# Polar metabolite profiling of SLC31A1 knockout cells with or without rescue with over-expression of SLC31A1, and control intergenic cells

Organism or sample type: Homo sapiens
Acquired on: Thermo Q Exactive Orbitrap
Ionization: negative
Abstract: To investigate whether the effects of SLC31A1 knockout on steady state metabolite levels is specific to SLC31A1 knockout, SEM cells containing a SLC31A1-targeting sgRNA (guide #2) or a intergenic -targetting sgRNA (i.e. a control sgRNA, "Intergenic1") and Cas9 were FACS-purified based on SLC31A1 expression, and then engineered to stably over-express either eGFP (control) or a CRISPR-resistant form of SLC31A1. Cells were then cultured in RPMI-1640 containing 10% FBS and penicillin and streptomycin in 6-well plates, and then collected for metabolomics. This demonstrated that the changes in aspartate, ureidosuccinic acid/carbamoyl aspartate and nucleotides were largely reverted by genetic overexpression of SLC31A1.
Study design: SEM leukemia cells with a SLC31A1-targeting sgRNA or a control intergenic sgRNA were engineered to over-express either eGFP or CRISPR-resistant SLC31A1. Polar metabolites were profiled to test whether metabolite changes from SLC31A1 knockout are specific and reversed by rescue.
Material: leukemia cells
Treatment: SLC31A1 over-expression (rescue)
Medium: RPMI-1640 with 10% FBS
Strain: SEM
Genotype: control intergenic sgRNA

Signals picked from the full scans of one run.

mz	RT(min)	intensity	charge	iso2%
257.970	4.64	2.4e7	-	-
153.992	4.64	1.1e7	-	-
277.943	4.66	3.5e7	-	-
107.991	4.66	1.4e7	-	-
353.974	4.69	5.6e6	-	-
197.986	4.72	1.9e8	1	5
196.978	4.72	5.7e7	-	-
277.943	4.72	4.6e7	-	-
245.971	4.72	1.6e7	-	-
625.949	4.72	1.1e7	-	-
492.932	4.72	7.8e6	-	-
475.002	4.72	7.0e6	-	-
154.996	4.72	6.3e6	-	-
364.991	4.72	5.7e6	-	-
641.944	4.74	7.1e6	-	-
153.992	4.74	1.3e7	-	-
274.980	4.74	1.1e7	-	-
258.004	4.77	5.7e6	-	-
257.996	4.79	2.3e7	-	-
275.972	4.79	6.3e6	-	-
138.986	4.80	4.8e8	-	-
259.984	4.80	3.5e8	-	-
122.991	4.80	6.9e7	-	-
110.991	4.80	5.3e7	-	-
352.971	4.80	2.9e7	-	-
205.986	4.80	1.2e7	-	-
257.992	4.80	1.1e7	-	-
216.978	4.80	8.1e6	-	-
231.989	4.81	3.1e7	-	-
138.019	4.82	3.1e7	-	-
277.943	4.88	4.0e7	-	-
231.982	4.90	3.4e7	-	-
257.970	4.90	2.4e7	-	-
304.977	4.90	9.6e6	-	-
230.981	4.90	9.1e6	-	-
245.981	4.90	5.3e6	-	-
169.991	4.93	2.0e8	-	-
140.982	4.93	2.1e7	-	-
199.009	4.93	1.9e7	-	-
301.010	4.93	9.5e6	-	-
162.002	4.93	5.4e6	-	-
625.949	4.95	1.2e7	-	-
641.944	4.95	8.3e6	-	-
492.932	4.95	6.6e6	-	-
204.978	4.98	7.8e6	-	-
181.991	4.98	6.0e6	-	-
87.995	5.01	5.5e6	-	-
306.967	5.01	5.5e6	-	-
257.981	5.03	3.7e9	1	8
275.979	5.03	7.7e7	-	-
273.976	5.03	7.3e7	-	-
303.974	5.03	5.7e7	-	-
351.979	5.03	4.8e7	-	-
230.990	5.03	4.8e7	-	-
139.989	5.03	2.9e7	-	-
227.004	5.03	2.4e7	1	-
153.992	5.03	1.2e7	-	-
153.992	5.03	1.2e7	-	-
277.975	5.03	8.6e6	-	-
217.986	5.03	7.5e6	-	-
233.981	5.03	7.5e6	-	-
135.986	5.03	6.9e6	-	-
171.015	5.03	6.1e6	-	-
305.970	5.03	5.4e6	-	-
228.978	5.03	5.3e6	-	-
242.981	5.05	2.0e7	-	-
232.973	5.06	2.1e7	-	-
261.996	5.06	7.3e6	-	-
277.943	5.09	5.7e7	-	-
87.883	5.09	1.6e7	-	-
245.971	5.09	1.2e7	-	-
426.937	5.09	1.1e7	-	-
197.480	5.09	7.5e6	-	-
394.923	5.09	6.1e6	-	-
260.992	5.11	4.7e7	-	-
87.885	5.11	2.5e7	-	-
398.967	5.14	7.2e6	-	-
155.992	5.17	3.2e7	-	-
139.989	5.17	2.2e7	-	-
87.996	5.17	9.1e6	-	-
261.973	5.17	7.9e6	-	-
790.937	5.19	8.3e8	1	22
394.930	5.19	1.1e7	-	-
257.963	5.19	7.5e6	-	-
154.996	5.19	6.4e6	-	-
153.993	5.22	1.1e7	-	-
98.743	5.22	6.9e6	-	-
257.970	5.24	1.7e7	-	-
151.981	5.24	7.6e6	-	-
394.965	5.27	4.2e9	1	-
306.985	5.27	7.6e8	1	8
153.997	5.27	7.5e8	1	-
229.986	5.27	4.0e8	-	-
350.975	5.27	3.6e8	-	-
397.963	5.27	5.6e7	-	-
139.989	5.27	3.2e7	-	-
257.967	5.27	2.8e7	-	-
257.995	5.27	2.2e7	-	-
140.982	5.27	2.0e7	-	-
257.992	5.27	1.7e7	-	-
244.973	5.27	1.0e7	-	-
398.955	5.30	7.5e6	-	-
277.995	5.30	6.9e6	-	-
396.959	5.32	3.3e8	-	-
276.988	5.32	2.6e7	-	-
87.883	5.32	1.8e7	-	-
309.984	5.32	8.1e6	-	-
153.992	5.40	1.2e7	-	-
394.965	5.43	3.6e9	1	8
306.985	5.43	5.1e8	1	-
87.885	5.43	2.9e7	-	-
87.883	5.43	1.9e7	-	-
87.996	5.43	7.4e6	-	-
257.996	5.46	1.5e7	-	-
258.000	5.46	8.3e6	-	-
260.987	5.48	2.8e7	1	-
306.966	5.48	5.4e6	-	-
272.002	5.51	5.7e6	-	-
198.014	5.59	6.6e6	-	-
228.012	5.61	3.0e7	1	5
272.002	5.61	2.0e7	1	5
758.965	5.61	1.9e7	1	17
277.943	5.64	7.2e6	-	-
245.015	5.69	5.6e6	-	-
89.024	5.77	3.8e7	1	-
166.054	5.77	2.3e7	1	-
94.981	5.77	1.1e7	-	-
196.978	5.77	8.1e6	-	-
362.993	5.80	1.1e8	1	6
275.013	5.80	5.5e7	1	1
106.041	5.80	2.1e7	-	-
269.039	5.80	2.1e7	-	-
272.002	5.80	1.3e7	-	-
130.087	5.80	9.5e6	-	-
316.039	5.80	7.9e6	-	-
248.973	5.80	7.0e6	-	-
107.036	5.80	5.9e6	-	-
246.023	5.83	5.4e6	1	4
229.986	5.85	1.3e7	1	-
394.965	5.93	5.9e8	1	8
362.993	5.93	1.9e8	1	4
275.013	5.93	1.2e8	1	4
306.985	5.93	4.7e7	1	9
269.039	5.93	2.7e7	1	4
130.087	5.93	1.5e7	1	-
246.023	5.93	1.4e7	-	-
316.039	5.93	1.1e7	1	-
248.973	5.93	1.1e7	-	-
245.015	5.93	9.8e6	-	-
106.996	5.93	5.8e6	-	-
217.020	5.93	5.7e6	-	-
726.993	5.96	7.6e6	1	10
257.981	5.99	1.2e8	1	9
229.986	5.99	1.4e7	-	-
350.975	5.99	1.4e7	1	-
106.041	6.01	1.2e7	-	-
94.981	6.01	7.2e6	-	-
272.002	6.07	1.2e7	-	-
790.937	6.12	3.4e7	1	23
758.965	6.12	2.8e7	1	17
306.985	6.14	7.7e7	1	9
257.981	6.14	1.3e8	1	13
350.975	6.14	1.7e7	1	8
229.986	6.14	1.4e7	1	6
394.965	6.16	8.1e8	1	8
277.943	6.16	6.7e6	1	9
362.993	6.20	2.1e8	1	4
153.997	6.20	1.4e8	-	-
275.013	6.20	1.2e8	1	4
269.039	6.20	2.8e7	1	4
106.041	6.20	1.7e7	-	-
726.993	6.20	1.6e7	1	12
246.023	6.20	1.5e7	1	4
316.039	6.20	1.5e7	1	4
245.015	6.20	9.8e6	-	-
248.973	6.20	9.5e6	-	-
155.992	6.20	6.6e6	-	-
217.020	6.20	5.4e6	-	-
362.993	6.28	1.3e8	1	6
395.967	6.28	1.3e8	-	-
275.013	6.28	8.3e7	1	4
306.985	6.28	8.3e7	1	8
269.039	6.28	2.1e7	1	-
316.040	6.28	1.0e7	1	-
155.000	6.28	9.5e6	-	-
246.023	6.28	9.3e6	1	-
397.963	6.28	8.7e6	1	-
245.015	6.28	7.9e6	-	-
248.973	6.28	5.8e6	-	-
394.938	6.28	5.4e6	-	-
187.042	6.30	1.8e7	-	-
394.965	6.33	7.1e8	-	-
257.981	6.33	2.1e8	1	9
396.960	6.33	6.1e7	-	-
89.024	6.33	3.6e7	1	-
152.989	6.33	3.1e7	-	-
350.975	6.33	3.1e7	1	10
138.986	6.33	2.5e7	-	-
229.986	6.33	2.2e7	1	10
277.943	6.33	1.2e7	1	-
196.978	6.33	7.3e6	-	-
257.981	6.41	1.8e8	1	9
89.024	6.41	2.9e7	-	-
350.975	6.41	2.1e7	1	8
229.986	6.41	2.1e7	1	7
128.035	6.47	1.0e7	-	-
106.041	6.47	9.1e6	-	-
153.997	6.49	1.3e8	1	5
362.993	6.49	9.5e7	1	7
275.013	6.49	5.0e7	1	4
758.965	6.49	1.4e7	1	17
269.039	6.49	1.2e7	1	-
248.973	6.49	7.9e6	-	-
316.039	6.49	7.7e6	-	-
494.890	6.49	6.9e6	1	-
246.023	6.49	6.6e6	-	-
394.965	6.52	9.7e8	1	8
257.981	6.52	5.8e8	1	13
306.985	6.52	1.5e8	1	8
790.937	6.52	9.1e7	1	21
138.986	6.52	7.2e7	-	-
229.986	6.52	5.7e7	-	-
169.992	6.52	3.2e7	1	4
350.975	6.52	3.1e7	1	9
275.979	6.52	1.4e7	-	-
273.976	6.52	1.1e7	-	-
303.974	6.52	1.1e7	-	-
138.020	6.52	1.0e7	1	-
122.991	6.52	1.0e7	-	-
260.992	6.52	7.5e6	1	6
277.943	6.52	7.0e6	-	-
110.991	6.52	6.4e6	-	-
261.980	6.52	6.3e6	-	-
228.012	6.52	5.5e6	-	-
394.965	6.59	8.1e8	1	8
306.985	6.59	6.0e7	1	9
362.993	6.59	3.0e7	1	20
494.890	6.59	7.2e6	-	-
426.937	6.59	5.5e6	-	-
259.984	6.60	1.2e7	-	-
128.035	6.65	6.3e6	-	-
106.041	6.70	8.4e6	-	-
350.975	6.75	2.2e7	1	9
394.965	6.76	9.4e8	1	8
257.981	6.76	1.7e8	1	14
790.937	6.76	1.0e8	1	21
306.985	6.76	8.5e7	1	7
229.986	6.76	1.4e7	1	10
277.943	6.76	8.9e6	1	11
364.991	6.76	5.7e6	1	-
276.987	6.76	5.4e6	-	-
153.997	6.78	7.4e7	1	-
426.937	6.78	1.3e7	1	13
169.991	6.78	1.2e7	-	-
152.989	6.78	7.1e6	-	-
270.101	6.86	1.0e7	1	-
128.035	6.97	9.0e7	1	-
364.991	6.99	2.7e8	1	8
321.001	6.99	8.1e6	1	11
146.046	7.00	1.5e7	1	-
147.030	7.00	6.0e6	-	-
274.000	7.02	1.5e7	1	9
75.009	7.02	1.1e7	-	-
75.009	7.08	4.1e7	1	-
159.010	7.08	9.0e6	1	-
394.965	7.10	3.0e8	1	8
257.981	7.10	3.1e7	1	13
306.985	7.10	2.2e7	1	10
245.011	7.10	1.2e7	1	2
116.072	7.13	5.7e6	1	-
394.965	7.16	3.2e8	1	7
161.009	7.16	6.6e7	1	1
153.997	7.16	6.1e7	-	-
331.011	7.16	4.1e7	1	-
99.009	7.16	3.1e7	1	-
306.985	7.16	2.4e7	1	9
330.015	7.16	1.1e7	-	-
323.025	7.16	8.8e6	1	3
166.054	7.18	2.9e7	-	-
126.905	7.24	6.3e6	-	-
138.019	7.26	8.4e6	-	-
128.035	7.26	8.0e6	-	-
394.965	7.28	1.4e9	1	9
257.981	7.28	3.1e8	1	15
306.985	7.28	1.8e8	1	9
350.975	7.28	4.2e7	1	9
364.991	7.28	3.4e7	1	9
426.937	7.28	1.8e7	1	13
277.943	7.28	1.5e7	1	10
260.993	7.28	1.1e7	1	11
625.949	7.28	9.2e6	1	14
606.053	7.28	8.8e6	1	13
275.979	7.28	8.0e6	-	-
303.974	7.28	6.8e6	1	7
641.944	7.28	6.7e6	-	-
245.971	7.28	6.2e6	-	-
273.976	7.28	6.2e6	1	-
237.124	7.28	6.1e6	1	-
274.000	7.28	5.6e6	1	11
276.987	7.28	5.5e6	-	-
790.937	7.29	4.8e7	1	22
138.986	7.29	3.5e7	-	-
152.989	7.29	3.3e7	1	-
229.986	7.29	3.1e7	1	9
169.991	7.29	2.8e7	-	-
196.978	7.29	7.2e6	-	-
122.991	7.29	6.4e6	-	-
193.007	7.29	5.7e6	-	-
166.054	7.31	3.6e7	-	-
114.056	7.34	2.7e7	1	-
171.041	7.34	7.6e6	1	-
106.041	7.34	5.5e6	-	-
394.965	7.39	1.1e9	1	9
257.981	7.39	1.3e8	1	18
306.985	7.39	1.1e8	1	9
350.975	7.39	2.2e7	1	9
364.991	7.39	2.1e7	1	7
426.937	7.39	1.0e7	1	11
277.943	7.39	6.7e6	1	10
260.993	7.39	6.0e6	1	-
625.949	7.39	5.6e6	1	14
153.997	7.39	1.5e8	1	4
197.986	7.39	6.9e7	1	4
333.019	7.39	2.9e7	1	5
94.981	7.39	1.9e7	-	-
229.986	7.39	1.1e7	1	9
289.029	7.39	1.1e7	1	4
138.019	7.39	9.3e6	-	-
297.912	7.39	8.9e6	-	-
106.996	7.39	6.0e6	1	-
213.981	7.39	5.7e6	-	-
494.890	7.41	7.6e6	1	11
170.997	7.42	1.1e7	-	-
249.042	7.50	5.7e6	1	2
394.965	7.53	6.6e8	1	8
257.981	7.53	7.5e7	1	15
105.019	7.53	7.4e7	-	-
306.985	7.53	6.1e7	1	8
790.937	7.53	2.5e7	-	-
138.986	7.53	1.0e7	-	-
229.986	7.53	7.2e6	-	-
350.975	7.53	7.0e6	1	12
138.020	7.53	6.8e6	-	-
364.991	7.53	5.7e6	-	-
219.031	7.58	3.4e8	1	1
166.054	7.58	6.9e7	-	-
180.066	7.58	6.3e6	1	-
253.002	7.58	5.3e6	1	6
105.019	7.61	2.1e8	1	1
218.035	7.61	8.4e7	1	27
257.981	7.63	2.2e7	1	9
166.054	7.79	9.0e7	1	4
153.997	7.79	3.9e7	-	-
249.042	7.79	5.9e6	1	11
140.072	7.85	6.4e6	1	-
94.981	7.87	2.6e7	-	-
279.053	7.95	7.0e6	1	2
219.031	8.06	6.2e6	1	-
305.032	8.13	8.3e6	1	-
102.056	8.14	6.5e6	-	-
335.043	8.17	6.9e7	-	-
94.981	8.17	2.8e7	-	-
163.025	8.19	5.9e7	-	-
135.030	8.22	7.6e7	-	-
165.040	8.22	3.3e7	-	-
133.014	8.22	3.3e7	-	-
257.981	8.27	2.8e7	1	14
201.051	8.35	1.4e7	1	-
245.043	8.38	9.0e6	1	-
394.965	8.40	1.5e9	1	8
257.981	8.40	1.8e8	1	17
306.985	8.40	1.5e8	1	8
153.997	8.40	1.3e8	1	5
790.937	8.40	5.7e7	1	22
364.991	8.40	2.2e7	1	8
138.986	8.40	2.0e7	-	-
169.991	8.40	1.9e7	-	-
229.986	8.40	1.8e7	1	7
350.975	8.40	1.8e7	1	9
152.989	8.40	1.3e7	-	-
136.033	8.40	1.2e7	-	-
426.937	8.40	1.1e7	1	16
276.987	8.40	8.0e6	-	-
138.019	8.40	7.3e6	-	-
260.993	8.40	6.5e6	1	7
237.124	8.40	5.7e6	1	-
197.808	8.43	1.8e7	-	-
199.805	8.43	9.1e6	-	-
339.074	8.43	8.9e6	1	-
165.040	8.46	1.1e8	1	1
134.895	8.46	6.4e7	-	-
96.970	8.46	2.1e7	-	-
320.997	8.46	6.4e6	1	9
135.030	8.48	4.6e8	1	1
94.981	8.48	1.6e7	-	-
153.997	8.51	3.4e7	-	-
135.895	8.51	8.6e6	1	38
257.981	8.51	6.8e6	-	-
279.053	8.54	5.6e8	1	2
278.056	8.54	1.4e8	-	-
